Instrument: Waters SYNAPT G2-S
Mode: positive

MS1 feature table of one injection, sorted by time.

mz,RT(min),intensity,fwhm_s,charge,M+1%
256.105,1.01,5.7e2,5,-,-
142.034,1.01,5.1e2,8,-,-
155.089,1.01,4.1e2,16,-,-
612.179,1.03,1.5e3,11,1,28
218.077,1.03,1.1e3,14,-,-
160.096,1.03,1.0e3,23,-,-
762.220,1.03,7.2e2,7,-,-
303.134,1.03,7.1e2,8,-,-
230.137,1.03,5.8e2,5,-,-
113.071,1.03,5.3e2,27,-,-
179.081,1.03,4.3e2,26,-,-
391.168,1.03,3.7e2,16,-,-
611.181,1.05,1.7e3,11,-,-
835.240,1.05,1.1e3,8,1,31
687.189,1.05,6.4e2,9,-,-
316.118,1.05,5.8e2,15,-,-
705.129,1.05,4.0e2,13,-,-
158.097,1.05,3.9e2,5,-,-
281.050,1.07,6.6e2,14,-,-
235.056,1.07,6.6e2,22,-,-
251.102,1.07,5.8e2,8,-,-
279.083,1.07,5.5e2,16,-,-
185.100,1.07,4.2e2,8,-,-
167.106,1.07,3.7e2,9,-,-
183.112,1.08,1.1e3,32,-,-
125.047,1.08,7.1e2,9,-,-
779.147,1.08,6.0e2,11,-,-
781.145,1.08,5.5e2,16,-,-
537.163,1.08,5.4e2,16,-,-
310.146,1.08,4.4e2,18,-,-
146.071,1.08,4.2e2,15,-,-
209.090,1.08,4.1e2,11,-,-
326.377,1.08,3.9e2,13,-,-
122.071,1.11,1.7e3,28,-,-
319.125,1.11,1.5e3,15,-,-
385.163,1.11,1.0e3,11,-,-
212.059,1.11,9.5e2,28,-,-
267.077,1.11,8.6e2,27,-,-
136.075,1.11,7.8e2,9,-,-
308.124,1.11,7.7e2,12,-,-
212.113,1.11,7.3e2,13,-,-
364.115,1.11,6.5e2,8,-,-
330.105,1.11,5.7e2,10,-,-
346.081,1.11,5.2e2,16,-,-
151.123,1.11,5.1e2,11,-,-
369.184,1.11,4.9e2,11,-,-
424.154,1.11,4.9e2,9,-,-
164.070,1.11,4.7e2,18,-,-
309.180,1.11,4.3e2,10,-,-
423.119,1.11,4.0e2,14,-,-
279.155,1.11,3.8e2,15,-,-
256.114,1.13,1.7e3,24,-,-
250.023,1.13,1.2e3,10,-,-
234.049,1.13,1.1e3,18,-,-
170.080,1.13,9.5e2,36,-,-
149.070,1.13,7.8e2,12,-,-
283.050,1.13,5.4e2,18,-,-
267.132,1.13,5.2e2,20,-,-
212.091,1.13,4.8e2,31,-,-
316.122,1.15,5.7e2,9,-,-
440.132,1.15,4.9e2,19,-,-
250.093,1.15,4.8e2,10,-,-
283.074,1.15,4.2e2,48,-,-
241.118,1.15,4.0e2,16,-,-
170.094,1.15,3.9e2,19,-,-
212.124,1.16,1.4e3,27,-,-
345.130,1.16,7.6e2,12,-,-
407.143,1.16,6.9e2,22,-,-
365.109,1.16,5.9e2,11,-,-
349.137,1.16,5.7e2,8,-,-
160.076,1.16,4.7e2,19,-,-
258.111,1.16,3.9e2,6,-,-
272.091,1.18,1.3e3,25,-,-
265.078,1.18,1.1e3,8,-,-
305.088,1.18,8.0e2,19,1,33
282.120,1.18,7.7e2,10,-,-
454.148,1.18,6.3e2,8,-,-
169.169,1.18,4.9e2,5,-,-
355.170,1.18,4.9e2,10,-,-
193.119,1.18,4.8e2,12,-,-
612.186,1.18,4.8e2,9,-,-
427.169,1.18,4.1e2,13,-,-
438.170,1.18,4.0e2,6,-,-
339.083,1.18,3.7e2,8,-,-
168.086,1.18,3.7e2,13,-,-
497.151,1.18,3.7e2,16,-,-
309.108,1.20,1.3e3,26,1,22
127.050,1.20,8.5e2,7,-,-
371.072,1.20,8.2e2,22,-,-
316.145,1.20,8.1e2,22,-,-
403.135,1.20,7.2e2,14,-,-
289.032,1.20,6.9e2,12,-,-
335.099,1.20,6.7e2,28,-,-
185.093,1.20,6.5e2,8,-,-
141.085,1.20,6.2e2,18,-,-
387.162,1.20,6.0e2,19,-,-
325.088,1.20,5.5e2,31,-,-
197.091,1.20,5.3e2,15,-,-
429.189,1.20,5.1e2,9,-,-
275.124,1.20,4.9e2,8,-,-
371.145,1.20,4.5e2,16,-,-
265.062,1.20,3.8e2,5,-,-
214.121,1.20,3.7e2,16,-,-
343.114,1.21,7.0e2,5,-,-
203.062,1.21,4.5e2,9,-,-
327.140,1.21,4.2e2,18,-,-
317.038,1.23,1.6e3,11,-,-
301.064,1.23,1.3e3,6,1,32
341.063,1.23,4.5e2,29,-,-
268.114,1.25,6.6e2,6,-,-
120.055,1.27,5.4e2,21,-,-
239.102,1.28,5.3e2,42,-,-
389.156,1.28,3.9e2,10,-,-
294.136,1.28,3.9e2,11,-,-
351.103,1.30,7.1e2,16,-,-
373.124,1.30,4.9e2,23,-,-
143.041,1.32,1.6e3,20,-,-
159.019,1.33,4.2e2,18,-,-
194.117,1.35,1.5e3,7,-,-
268.094,1.35,1.1e3,15,-,-
306.042,1.35,1.1e3,15,-,-
251.150,1.35,6.3e2,12,-,-
243.100,1.35,4.0e2,7,-,-
276.081,1.38,1.1e3,13,-,-
292.059,1.38,9.7e2,16,-,-
322.019,1.38,8.8e2,14,-,-
134.059,1.38,8.5e2,5,-,-
405.132,1.38,7.3e2,21,-,-
242.101,1.38,5.8e2,25,-,-
100.035,1.38,5.4e2,20,-,-
164.070,1.38,5.2e2,13,-,-
474.085,1.38,4.9e2,7,-,-
111.091,1.38,4.9e2,9,-,-
185.098,1.38,4.9e2,14,-,-
248.101,1.38,4.8e2,11,-,-
193.120,1.38,4.5e2,17,-,-
310.163,1.40,1.7e3,11,-,-
226.068,1.40,1.2e3,26,-,-
425.155,1.40,1.2e3,12,1,25
170.092,1.40,1.1e3,8,-,-
300.083,1.40,1.0e3,13,-,-
367.077,1.40,9.2e2,17,-,-
197.102,1.40,9.0e2,13,-,-
228.122,1.40,8.4e2,28,-,-
294.109,1.40,8.0e2,10,-,-
240.121,1.40,7.9e2,13,-,-
251.063,1.40,7.3e2,19,-,-
134.071,1.40,6.7e2,10,-,-
325.140,1.40,5.5e2,11,-,-
214.107,1.40,4.9e2,18,-,-
228.084,1.40,4.9e2,10,-,-
419.114,1.40,4.8e2,13,-,-
419.143,1.40,4.7e2,21,-,-
124.037,1.40,4.6e2,43,-,-
253.153,1.40,4.5e2,19,-,-
269.148,1.40,4.5e2,14,-,-
381.186,1.40,4.4e2,18,-,-
184.039,1.40,4.3e2,17,-,-
249.068,1.40,4.2e2,11,-,-
309.003,1.40,4.1e2,25,-,-
447.137,1.40,3.8e2,7,-,-
114.091,1.40,3.8e2,11,-,-
455.069,1.41,1.2e3,7,-,-
224.125,1.41,1.0e3,12,-,-
230.091,1.41,8.5e2,11,-,-
232.081,1.41,8.0e2,11,-,-
345.166,1.41,7.8e2,8,-,-
232.031,1.41,7.7e2,12,-,-
270.093,1.41,7.3e2,9,-,-
301.949,1.41,6.9e2,10,-,-
211.131,1.41,6.9e2,12,-,-
301.211,1.41,6.8e2,13,-,-
249.109,1.41,6.5e2,16,-,-
245.097,1.41,6.4e2,17,-,-
155.118,1.41,6.3e2,4,-,-
417.116,1.41,6.2e2,7,-,-
286.088,1.41,6.1e2,9,-,-
219.115,1.41,5.8e2,15,-,-
469.070,1.41,5.5e2,13,-,-
413.119,1.41,5.1e2,16,-,-
495.064,1.41,5.0e2,10,-,-
224.058,1.41,5.0e2,20,-,-
511.037,1.41,5.0e2,27,-,-
389.153,1.41,4.8e2,20,-,-
179.080,1.41,4.4e2,5,-,-
105.070,1.41,4.1e2,18,-,-
291.119,1.41,3.9e2,11,-,-
341.119,1.41,3.7e2,16,-,-
293.135,1.43,1.7e3,26,1,29
118.065,1.43,1.6e3,4,-,-
103.054,1.43,1.5e3,4,-,-
216.063,1.43,1.5e3,12,-,-
284.090,1.43,1.4e3,11,-,-
374.120,1.43,1.2e3,7,-,-
252.083,1.43,1.1e3,9,-,-
254.100,1.43,1.0e3,8,-,-
280.093,1.43,1.0e3,9,-,-
269.992,1.43,9.3e2,9,-,-
328.144,1.43,9.0e2,15,-,-
153.101,1.43,8.7e2,5,-,-
